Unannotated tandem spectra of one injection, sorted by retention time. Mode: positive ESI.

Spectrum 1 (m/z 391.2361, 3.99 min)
- dominant: 245.141 373.223
- major: 129.090 171.103 231.122 232.137 355.216 374.227 389.198
- minor: 113.109 139.077 157.081 189.107 238.172

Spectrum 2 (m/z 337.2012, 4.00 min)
- dominant: 337.201
- minor: 145.052 163.105 167.066 177.071 181.074 214.141 222.085 239.125 244.102 281.073 295.108 319.116 335.235

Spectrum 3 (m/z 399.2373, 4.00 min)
- dominant: 399.237
- minor: 99.043 132.986 173.092 197.116 210.051 223.137 227.141 244.121 249.125 278.108 285.098 291.124 328.827

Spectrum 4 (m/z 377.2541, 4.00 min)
- dominant: 143.107 217.143 359.242
- major: 112.074 164.082 208.066 235.040 235.156 241.071 260.112 355.073 360.250 361.248 375.192

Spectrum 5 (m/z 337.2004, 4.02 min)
- dominant: 337.197
- major: 215.127
- minor: 99.049 120.065 148.037 177.098 195.112 209.017 209.158 263.167 291.165 295.077 320.191 323.103

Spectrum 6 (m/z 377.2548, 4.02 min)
- dominant: 359.241
- major: 217.147 218.144 285.122 375.184
- minor: 141.091 197.113 225.085 241.080 263.115 269.183 289.132 300.062 357.184

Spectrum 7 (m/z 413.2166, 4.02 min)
- dominant: 155.103 293.203 411.191 413.212
- major: 197.074 210.204 240.049 275.235 283.126 325.174 326.158 387.696 405.723 411.233

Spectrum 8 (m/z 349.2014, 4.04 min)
- dominant: 349.200
- major: 313.136
- minor: 133.106 163.107 187.144 209.075 213.164 231.130 248.114 263.151 270.108 274.160 293.172 306.226

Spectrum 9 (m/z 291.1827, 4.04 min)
- dominant: 125.093 273.173
- major: 112.965 117.972 129.058 137.061 153.092 199.136 211.974 217.147 227.122 245.139 247.062 275.119

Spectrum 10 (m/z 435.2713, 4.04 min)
- dominant: 435.273
- minor: 149.092 192.091 197.099 207.100 225.109 261.050 320.191 377.206 391.176 410.141 417.258 433.215 433.250

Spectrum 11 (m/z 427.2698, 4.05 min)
- dominant: 427.269
- major: 87.044 91.053 137.096 149.092 193.165 208.201 239.119 291.204 393.269 394.078 394.118 423.222 425.246

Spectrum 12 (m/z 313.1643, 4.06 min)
- dominant: 313.165
- major: 203.166 212.201
- minor: 107.083 125.066 145.104 191.143 194.998 222.118 240.098 259.176 272.084 290.114 303.148

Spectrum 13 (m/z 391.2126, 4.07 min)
- dominant: 149.020 181.050 389.711
- major: 149.098 175.119 190.017 244.143 267.257 286.148 331.159 340.084 341.149 354.181 389.198

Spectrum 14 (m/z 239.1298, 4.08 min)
- dominant: 105.032 163.076
- minor: 84.964 95.052 106.041 107.083 118.095 151.072 164.081 165.091 182.047 207.068 218.106 228.108

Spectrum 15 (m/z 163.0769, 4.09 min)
- dominant: 163.075
- major: 103.058 105.033 123.082 124.088 140.031
- minor: 106.040 116.977 120.062 122.059 141.001 145.016

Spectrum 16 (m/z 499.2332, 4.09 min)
- dominant: 261.111
- minor: 146.101 167.076 243.102 263.119 271.096 297.183 299.149 339.072 374.191 433.523 497.224 497.252 497.261

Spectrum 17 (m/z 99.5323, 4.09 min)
- dominant: 79.019 88.019
- major: 96.881 97.008

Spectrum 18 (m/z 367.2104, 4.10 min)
- dominant: 365.193 365.225 367.212
- major: 121.072 123.046 137.096 173.063 195.081 196.064 237.095 245.151 257.139 275.205 365.135

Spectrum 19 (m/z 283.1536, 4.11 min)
- dominant: 283.153
- minor: 89.059 91.051 99.115 127.113 149.060 164.062 241.060 249.147 261.250 262.074 265.056 267.251 276.190

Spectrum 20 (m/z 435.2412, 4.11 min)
- dominant: 435.239
- major: 433.219
- minor: 149.053 231.030 231.116 253.133 337.096 402.132 406.136 417.238 417.256 417.266 418.272 433.252

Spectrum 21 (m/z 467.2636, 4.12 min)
- dominant: 465.265 467.258
- major: 111.087 143.110 157.089 175.112 228.135 233.120 293.156 407.240 409.214 420.222 431.252 449.202

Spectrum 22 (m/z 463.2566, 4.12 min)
- dominant: 245.133 275.148 317.153 446.246
- major: 89.059 172.070 218.144 272.104 276.162 399.025 417.887 448.190 461.214 461.248

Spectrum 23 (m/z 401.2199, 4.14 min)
- dominant: 401.218
- major: 97.102 126.087 173.006 183.104 249.100 287.138 326.108 363.258 373.191 385.208
- minor: 257.110 281.143 347.126

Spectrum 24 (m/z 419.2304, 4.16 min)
- dominant: 129.056 201.112 401.216
- major: 171.097 189.110 213.112 227.127 231.124 245.140 329.164 402.224
- minor: 157.085 262.132 383.209

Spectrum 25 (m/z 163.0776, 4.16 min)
- dominant: 105.036 163.077
- major: 151.062
- minor: 117.954 121.081 131.052 131.072 145.126

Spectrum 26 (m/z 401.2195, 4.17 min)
- dominant: 125.099 401.219
- major: 93.069 95.054 155.107 171.099 177.119 227.125 239.082 240.117 249.118 275.070 391.196 399.206

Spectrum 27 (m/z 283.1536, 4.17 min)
- dominant: 283.155
- major: 135.053 163.146 199.127 206.113 236.201 242.085 249.134 253.086 266.180 272.081 273.100 275.133 281.140

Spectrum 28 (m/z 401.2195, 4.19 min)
- dominant: 401.214
- major: 123.077 125.095 193.119 215.027 218.094 237.107 271.163 284.192 367.206 367.250 390.197
- minor: 189.111 221.161

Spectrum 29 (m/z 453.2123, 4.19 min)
- dominant: 453.210
- minor: 175.104 209.077 419.235 434.247 451.188 451.266 451.327
- trace: 137.103 235.095 265.092 265.993 351.098 393.147

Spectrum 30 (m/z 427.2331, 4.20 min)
- dominant: 427.229
- minor: 95.089 189.115 211.092 217.142 239.120 343.152 409.081 411.204 425.251
- trace: 107.048 193.079 266.087 425.195

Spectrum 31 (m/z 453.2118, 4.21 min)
- dominant: 453.207
- major: 451.262
- minor: 99.043 155.105 158.998 209.066 304.120 307.143 373.183 385.192 409.258 415.113 430.123 433.265

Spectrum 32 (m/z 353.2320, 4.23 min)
- dominant: 353.231
- major: 351.214
- minor: 99.041 126.096 169.127 192.069 195.062 214.118 230.069 241.108 277.170 293.176 325.174 345.663

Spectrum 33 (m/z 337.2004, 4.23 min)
- dominant: 335.181 337.200
- major: 175.106 289.131 326.176 335.147
- minor: 123.075 125.099 137.061 183.112 214.019 245.070 291.145 319.212

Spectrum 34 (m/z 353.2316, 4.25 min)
- dominant: 353.228
- minor: 113.056 142.045 183.139 185.213 217.125 220.118 249.153 263.131 268.192 307.666 311.086 351.161 351.212

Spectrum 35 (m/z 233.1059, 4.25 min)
- dominant: 233.104
- minor: 99.988 137.133 145.049 159.111 179.100 191.105 200.075 211.071 211.120 214.118 220.118 221.111 222.091

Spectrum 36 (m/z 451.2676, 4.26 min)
- dominant: 449.253 451.268
- minor: 149.060 181.079 183.112 207.103 217.154 252.124 265.101 293.179 333.165 336.201 352.230 409.246

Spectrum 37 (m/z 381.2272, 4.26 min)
- dominant: 265.145 363.174 379.202
- major: 135.077 151.112 189.090 207.097 250.118 359.022 359.139 365.244 371.255 374.183 379.229

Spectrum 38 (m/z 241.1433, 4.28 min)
- dominant: 241.141
- major: 221.109
- minor: 105.034 113.061 131.004 145.092 149.099 166.136 167.104 183.102 199.987 207.143 217.967 223.178

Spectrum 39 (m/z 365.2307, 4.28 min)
- dominant: 365.230
- major: 249.087 363.174
- minor: 135.120 139.044 167.070 179.151 246.109 253.111 255.154 277.153 286.101 309.169 363.217

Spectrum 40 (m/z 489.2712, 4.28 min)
- dominant: 181.128 245.132 301.181 335.184 373.271 455.135
- major: 140.038 171.113 205.125 251.133 313.133 343.167 364.096 487.212

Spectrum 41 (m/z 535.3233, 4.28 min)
- dominant: 535.322
- major: 255.126 309.170 435.232 437.246 512.207 533.271 533.304
- minor: 191.146 353.193 373.302 424.270 435.286 533.291

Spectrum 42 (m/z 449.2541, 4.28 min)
- dominant: 351.223 447.226 447.270
- major: 131.002 147.087 233.108 246.159 264.075 274.137 307.115 367.301 429.253 430.215 433.269

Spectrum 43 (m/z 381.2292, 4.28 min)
- dominant: 149.097 211.097 363.174 379.208
- major: 114.091 165.096 165.116 239.076 251.194 289.142 299.108 326.187 348.158 359.139

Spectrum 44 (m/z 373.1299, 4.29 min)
- dominant: 373.129
- major: 343.078
- minor: 97.069 183.101 313.071 315.082 317.085 327.045 328.051 335.665 344.082 357.091 358.110 371.186

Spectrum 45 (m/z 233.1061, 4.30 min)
- dominant: 233.105
- major: 146.038 183.074 200.086 221.114
- minor: 146.082 172.075 193.074 197.132 214.051

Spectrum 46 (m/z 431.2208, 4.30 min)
- dominant: 150.056 305.112
- major: 111.088 132.042 287.097 342.072 429.253
- minor: 106.067 120.078 189.089 226.081 243.115 299.896 371.140

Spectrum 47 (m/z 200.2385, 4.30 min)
- dominant: 200.237
- minor: 93.071 102.018 114.958 124.037 141.053 145.100 152.061 155.070 158.011 158.964 169.151 170.086 189.997

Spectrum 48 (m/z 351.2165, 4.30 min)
- dominant: 86.094 161.128 174.060 192.138 213.167 221.131 255.100 271.126 291.114 292.148 321.195 329.083 333.208 349.194

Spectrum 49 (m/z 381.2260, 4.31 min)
- dominant: 379.206 381.228
- major: 123.082 126.101 148.119 154.098 227.120 300.279 309.169 323.089 330.156 345.149 347.163 379.245

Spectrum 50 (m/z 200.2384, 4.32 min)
- dominant: 200.238
- minor: 116.006 128.946 146.961 158.963 166.162 175.979 181.128 183.139
- trace: 177.978

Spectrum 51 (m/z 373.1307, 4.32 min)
- dominant: 343.080 373.126
- major: 117.070 139.079 150.070 263.106 269.762 289.186 299.046 329.101 334.172 344.082 348.229 353.212

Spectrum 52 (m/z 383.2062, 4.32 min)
- dominant: 381.232 383.203
- major: 189.137 199.068 223.086 231.109 234.059 265.098 275.136 299.180 335.198 338.193 368.270 381.191

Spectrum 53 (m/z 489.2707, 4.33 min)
- dominant: 227.130 266.146
- major: 137.061 155.085 165.093 245.030 351.187 435.239 441.134 455.238 471.264 472.257 472.272 486.299

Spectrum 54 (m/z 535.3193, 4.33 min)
- dominant: 533.313 535.316
- major: 337.100 419.243 533.277
- minor: 155.108 199.122 221.783 243.167 262.151 315.143 321.165 453.133 478.307

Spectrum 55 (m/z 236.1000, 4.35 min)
- dominant: 83.090 97.100 125.087 209.050 209.158 218.200 227.063
- major: 98.103 102.931 108.035 115.078 116.081 171.104 193.080

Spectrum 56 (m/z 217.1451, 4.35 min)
- dominant: 199.135 217.145
- major: 125.097 153.089
- minor: 97.103 107.086 108.089 126.101 135.081 143.108 171.102 171.137 177.922 204.106

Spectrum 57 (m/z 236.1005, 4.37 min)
- dominant: 86.097 171.097 172.104 181.127 199.126 227.059 236.103
- major: 97.104 139.112 193.082 196.111 200.125 202.041 203.089

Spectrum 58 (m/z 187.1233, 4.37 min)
- dominant: 187.122
- minor: 91.049 95.083 122.051 141.093 143.112 145.953 151.120 152.056 162.090 163.115 163.963 164.115 169.124

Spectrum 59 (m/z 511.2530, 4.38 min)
- dominant: 511.246
- major: 293.134 509.235
- minor: 93.066 167.071 177.116 267.121 295.153 298.189 307.104 391.191 415.093 477.289 509.313

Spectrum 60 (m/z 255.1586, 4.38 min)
- dominant: 181.162 209.119 236.099 238.209 243.118
- major: 95.079 125.099 171.100 177.087 177.869 183.061 194.101 197.158 228.069

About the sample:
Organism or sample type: Homo sapiens
MS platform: maXis
This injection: method: maXis Impact, ESI positive; material: phone surface swab; time: 4 months after first collection (Time2); extract: ethanol-water (1:1)
Title: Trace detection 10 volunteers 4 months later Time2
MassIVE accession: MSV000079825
